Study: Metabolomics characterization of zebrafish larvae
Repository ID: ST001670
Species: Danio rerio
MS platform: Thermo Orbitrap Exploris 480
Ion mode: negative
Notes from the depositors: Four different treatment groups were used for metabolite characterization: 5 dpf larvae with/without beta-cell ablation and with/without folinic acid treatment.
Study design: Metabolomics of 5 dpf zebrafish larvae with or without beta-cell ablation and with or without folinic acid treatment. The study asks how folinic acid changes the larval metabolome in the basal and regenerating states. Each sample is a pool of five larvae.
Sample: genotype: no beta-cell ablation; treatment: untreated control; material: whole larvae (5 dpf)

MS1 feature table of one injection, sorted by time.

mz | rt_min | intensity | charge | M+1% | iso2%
221.039 | 2.54 | 1.2e5 | - | - | -
405.178 | 2.54 | 1.0e5 | - | - | -
329.176 | 2.54 | 9.7e4 | - | - | -
309.101 | 2.54 | 9.5e4 | - | - | -
259.155 | 2.54 | 9.3e4 | - | - | -
408.177 | 2.54 | 8.6e4 | - | - | -
425.167 | 2.54 | 8.1e4 | - | - | -
230.983 | 2.54 | 7.5e4 | - | - | -
406.913 | 2.54 | 6.7e4 | - | - | -
228.160 | 2.54 | 6.4e4 | - | - | -
410.219 | 2.54 | 6.3e4 | - | - | -
421.038 | 2.54 | 6.2e4 | - | - | -
202.090 | 2.54 | 6.2e4 | - | - | -
867.501 | 2.54 | 6.1e4 | - | - | -
185.022 | 2.54 | 6.0e4 | - | - | -
259.119 | 2.54 | 5.9e4 | - | - | -
228.132 | 2.54 | 5.3e4 | - | - | -
485.069 | 2.54 | 5.3e4 | - | - | -
203.076 | 2.54 | 5.2e4 | - | - | -
114.936 | 2.55 | 2.8e5 | - | - | -
292.122 | 2.55 | 2.7e5 | - | - | -
97.948 | 2.55 | 1.7e5 | - | - | -
95.057 | 2.55 | 7.9e4 | - | - | -
389.291 | 2.55 | 6.7e4 | - | - | -
118.016 | 2.55 | 5.1e4 | - | - | -
79.030 | 2.56 | 5.5e5 | - | - | -
283.155 | 2.56 | 8.0e4 | - | - | -
136.991 | 2.56 | 7.4e4 | - | - | -
436.217 | 2.56 | 6.4e4 | - | - | -
262.075 | 2.57 | 4.4e5 | 1 | 12 | -
269.082 | 2.57 | 2.9e5 | 1 | 19 | -
120.057 | 2.57 | 2.3e5 | - | - | -
267.081 | 2.57 | 1.2e5 | - | - | -
163.076 | 2.57 | 9.8e4 | - | - | -
209.045 | 2.57 | 8.8e4 | - | - | -
258.992 | 2.57 | 7.2e4 | - | - | -
456.810 | 2.57 | 7.1e4 | - | - | -
545.279 | 2.57 | 6.4e4 | - | - | -
309.171 | 2.58 | 4.0e5 | 1 | 19 | -
869.517 | 2.58 | 3.8e5 | 1 | 63 | -
787.652 | 2.58 | 3.7e5 | - | - | -
820.513 | 2.58 | 3.3e5 | 1 | 51 | -
809.514 | 2.58 | 1.7e5 | 1 | 46 | -
273.065 | 2.58 | 1.3e5 | - | - | -
317.091 | 2.58 | 1.1e5 | - | - | -
329.197 | 2.58 | 1.0e5 | - | - | -
256.192 | 2.58 | 1.0e5 | - | - | -
867.541 | 2.58 | 1.0e5 | 1 | 52 | -
161.489 | 2.58 | 8.2e4 | - | - | -
831.502 | 2.58 | 7.6e4 | - | - | -
361.118 | 2.58 | 6.1e4 | - | - | -
158.939 | 2.58 | 5.6e4 | - | - | -
273.008 | 2.58 | 5.1e4 | - | - | -
132.868 | 2.60 | 4.6e5 | - | - | -
202.546 | 2.60 | 4.5e5 | 2 | 16 | -
398.076 | 2.60 | 4.2e5 | - | - | -
134.865 | 2.60 | 3.4e5 | - | - | -
239.966 | 2.60 | 3.3e5 | 1 | 14 | 46
313.079 | 2.60 | 2.6e5 | 1 | 24 | -
185.118 | 2.60 | 2.4e5 | - | - | -
397.187 | 2.60 | 2.2e5 | 1 | 25 | -
372.275 | 2.60 | 2.2e5 | 1 | 29 | -
238.075 | 2.60 | 1.8e5 | - | - | -
227.793 | 2.60 | 1.8e5 | - | - | -
136.863 | 2.60 | 1.4e5 | - | - | -
122.976 | 2.60 | 1.3e5 | - | - | -
398.291 | 2.60 | 1.1e5 | - | - | -
297.280 | 2.60 | 9.8e4 | - | - | -
406.100 | 2.60 | 8.7e4 | - | - | -
375.275 | 2.60 | 7.8e4 | - | - | -
195.077 | 2.60 | 7.5e4 | - | - | -
446.201 | 2.60 | 7.3e4 | - | - | -
100.934 | 2.60 | 7.1e4 | - | - | -
255.961 | 2.60 | 7.0e4 | - | - | -
325.202 | 2.60 | 6.4e4 | - | - | -
101.061 | 2.60 | 6.2e4 | - | - | -
119.017 | 2.60 | 5.8e4 | - | - | -
144.923 | 2.60 | 5.5e4 | - | - | -
581.141 | 2.60 | 5.3e4 | - | - | -
269.103 | 2.60 | 5.3e4 | - | - | -
547.295 | 2.61 | 5.1e5 | 1 | 34 | -
212.835 | 2.61 | 4.9e5 | - | - | -
89.024 | 2.61 | 3.8e5 | - | - | -
288.929 | 2.61 | 3.6e5 | 1 | 17 | -
375.039 | 2.61 | 2.8e5 | - | - | -
201.150 | 2.61 | 2.1e5 | - | - | -
312.731 | 2.61 | 1.5e5 | - | - | -
895.533 | 2.61 | 1.4e5 | - | - | -
314.729 | 2.61 | 1.3e5 | - | - | -
98.172 | 2.61 | 1.2e5 | - | - | -
310.733 | 2.61 | 1.0e5 | - | - | -
164.047 | 2.61 | 9.8e4 | - | - | -
454.102 | 2.61 | 8.0e4 | - | - | -
98.283 | 2.61 | 6.0e4 | - | - | -
446.096 | 2.62 | 2.2e5 | 1 | 31 | -
115.076 | 2.62 | 1.9e5 | - | - | -
188.065 | 2.62 | 6.5e4 | - | - | -
114.936 | 2.63 | 5.6e5 | - | - | -
379.015 | 2.63 | 4.4e5 | 1 | 13 | -
858.521 | 2.63 | 4.3e5 | - | - | -
117.019 | 2.63 | 3.7e5 | - | - | -
161.009 | 2.63 | 2.1e5 | - | - | -
181.062 | 2.63 | 1.2e5 | - | - | -
179.035 | 2.64 | 5.6e5 | - | - | -
257.176 | 2.64 | 4.7e5 | 1 | 13 | -
227.129 | 2.64 | 3.3e5 | - | - | -
216.830 | 2.64 | 2.3e5 | - | - | -
785.644 | 2.64 | 1.5e5 | - | - | -
350.164 | 2.64 | 9.8e4 | - | - | -
240.059 | 2.64 | 7.9e4 | - | - | -
896.537 | 2.64 | 7.1e4 | - | - | -
171.139 | 2.64 | 5.9e4 | - | - | -
178.815 | 2.65 | 5.0e5 | - | - | -
176.817 | 2.65 | 3.1e5 | - | - | -
180.813 | 2.65 | 2.6e5 | - | - | -
385.065 | 2.65 | 2.4e5 | - | - | -
126.031 | 2.65 | 2.1e5 | - | - | -
71.014 | 2.65 | 1.1e5 | - | - | -
338.164 | 2.65 | 7.7e4 | - | - | -
170.057 | 2.66 | 3.4e5 | - | - | -
245.139 | 2.66 | 1.1e5 | - | - | -
252.091 | 2.66 | 1.0e5 | - | - | -
217.058 | 2.66 | 7.6e4 | - | - | -
159.030 | 2.66 | 7.3e4 | - | - | -
535.197 | 2.66 | 7.1e4 | - | - | -
225.008 | 2.67 | 5.3e5 | - | - | -
859.532 | 2.67 | 4.1e5 | - | - | -
747.519 | 2.67 | 3.2e5 | 1 | 56 | -
786.649 | 2.67 | 2.7e5 | - | - | -
98.172 | 2.67 | 2.2e5 | - | - | -
225.017 | 2.67 | 2.0e5 | - | - | -
454.329 | 2.67 | 2.0e5 | 1 | 32 | -
375.112 | 2.67 | 2.0e5 | - | - | -
185.013 | 2.67 | 1.8e5 | - | - | -
285.271 | 2.67 | 1.8e5 | - | - | -
871.532 | 2.67 | 1.3e5 | - | - | -
239.033 | 2.67 | 1.1e5 | - | - | -
98.283 | 2.67 | 1.1e5 | - | - | -
232.925 | 2.67 | 1.0e5 | - | - | -
206.034 | 2.67 | 9.0e4 | - | - | -
287.198 | 2.67 | 8.7e4 | - | - | -
290.197 | 2.67 | 8.2e4 | - | - | -
427.176 | 2.67 | 5.7e4 | - | - | -
758.497 | 2.67 | 5.6e4 | - | - | -
230.960 | 2.67 | 5.2e4 | - | - | -
100.004 | 2.67 | 5.2e4 | - | - | -
311.187 | 2.67 | 5.1e4 | - | - | -
315.181 | 2.69 | 4.8e5 | 1 | 21 | -
431.229 | 2.69 | 2.3e5 | - | - | -
200.002 | 2.69 | 2.1e5 | - | - | -
251.981 | 2.69 | 1.6e5 | - | - | -
249.983 | 2.69 | 1.6e5 | - | - | -
196.998 | 2.69 | 1.3e5 | - | - | -
187.061 | 2.69 | 1.0e5 | - | - | -
258.938 | 2.69 | 7.1e4 | - | - | -
356.244 | 2.69 | 6.8e4 | - | - | -
427.097 | 2.69 | 6.6e4 | - | - | -
214.060 | 2.69 | 6.3e4 | - | - | -
299.685 | 2.69 | 6.1e4 | - | - | -
301.006 | 2.69 | 5.1e4 | - | - | -
222.017 | 2.70 | 3.5e5 | 1 | 9 | -
159.103 | 2.70 | 3.2e5 | - | - | -
229.108 | 2.70 | 1.4e5 | - | - | -
391.285 | 2.70 | 1.3e5 | - | - | -
92.727 | 2.70 | 1.3e5 | - | - | -
325.083 | 2.70 | 9.7e4 | - | - | -
348.148 | 2.70 | 9.4e4 | - | - | -
393.007 | 2.70 | 9.2e4 | - | - | -
290.143 | 2.70 | 9.1e4 | - | - | -
103.015 | 2.70 | 9.0e4 | - | - | -
92.838 | 2.70 | 7.2e4 | - | - | -
384.185 | 2.70 | 6.9e4 | - | - | -
429.095 | 2.70 | 6.0e4 | - | - | -
274.104 | 2.70 | 5.9e4 | - | - | -
326.270 | 2.71 | 5.4e5 | 1 | 19 | -
268.930 | 2.71 | 5.0e5 | 1 | 7 | 86
309.700 | 2.71 | 4.9e5 | - | - | -
226.761 | 2.71 | 3.4e5 | - | - | -
167.028 | 2.71 | 3.0e5 | - | - | -
860.540 | 2.71 | 2.6e5 | - | - | -
401.161 | 2.71 | 2.6e5 | 1 | 28 | -
303.681 | 2.71 | 2.5e5 | - | - | -
301.683 | 2.71 | 2.1e5 | - | - | -
278.107 | 2.71 | 1.6e5 | - | - | -
305.679 | 2.71 | 1.5e5 | - | - | -
145.087 | 2.71 | 1.3e5 | - | - | -
333.192 | 2.71 | 1.2e5 | - | - | -
181.842 | 2.71 | 1.1e5 | - | - | -
179.844 | 2.71 | 9.8e4 | - | - | -
317.692 | 2.71 | 9.5e4 | - | - | -
384.102 | 2.71 | 9.2e4 | - | - | -
298.959 | 2.71 | 9.0e4 | - | - | -
201.822 | 2.71 | 8.9e4 | - | - | -
409.117 | 2.71 | 8.6e4 | - | - | -
190.008 | 2.71 | 7.6e4 | - | - | -
789.507 | 2.71 | 6.9e4 | - | - | -
292.881 | 2.71 | 6.3e4 | - | - | -
296.961 | 2.71 | 6.2e4 | - | - | -
815.674 | 2.71 | 6.1e4 | - | - | -
199.824 | 2.71 | 6.1e4 | - | - | -
